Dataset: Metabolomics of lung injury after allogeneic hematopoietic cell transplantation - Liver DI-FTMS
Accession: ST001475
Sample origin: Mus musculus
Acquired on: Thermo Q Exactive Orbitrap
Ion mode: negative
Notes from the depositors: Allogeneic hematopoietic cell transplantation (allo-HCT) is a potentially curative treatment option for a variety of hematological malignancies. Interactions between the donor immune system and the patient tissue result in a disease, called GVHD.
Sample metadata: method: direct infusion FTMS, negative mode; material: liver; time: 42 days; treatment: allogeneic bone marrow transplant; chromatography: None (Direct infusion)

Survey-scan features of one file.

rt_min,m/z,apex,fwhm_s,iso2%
9.14,807.592,7.4e4,65,-
9.14,1316.791,7.1e4,75,-
9.14,1084.814,6.8e4,22,-
9.23,202.079,5.9e6,59,-
9.23,850.492,1.5e5,92,68
9.23,874.492,1.1e5,86,-
9.23,250.976,8.8e4,16,-
9.23,902.523,8.2e4,54,-
9.23,217.085,7.8e4,16,-
9.23,898.492,7.6e4,54,-
9.51,288.979,4.3e3,29,-
9.51,202.076,1.0e3,35,-
9.51,219.072,8.7e2,23,-
9.51,220.083,2.6e2,41,-
9.61,216.082,7.5e4,59,-
9.61,328.968,1.8e4,29,-
9.61,1201.989,7.6e2,23,-
9.61,1201.870,6.5e2,29,-
9.61,1201.699,4.1e2,23,-
9.61,949.645,3.4e2,29,-
9.71,1201.918,7.8e2,29,-
9.71,1201.858,6.1e2,23,-
9.71,1201.732,4.3e2,23,-
9.71,1413.878,3.8e2,47,-
9.80,1201.940,1.1e3,23,-
9.80,196.984,4.4e2,35,-
9.80,949.688,3.9e2,23,-
9.80,949.700,3.0e2,29,-
9.90,203.086,2.6e3,41,-
9.90,662.814,3.7e2,41,-
9.90,480.974,3.4e2,47,-
10.00,220.085,5.5e3,70,-
10.00,173.442,3.3e3,53,-
10.00,202.071,3.2e2,41,-
10.00,633.948,3.0e2,29,-
10.10,288.979,4.1e3,35,-
10.10,992.910,4.4e2,41,-
10.20,216.080,9.4e3,53,-
10.29,217.066,9.2e4,70,-
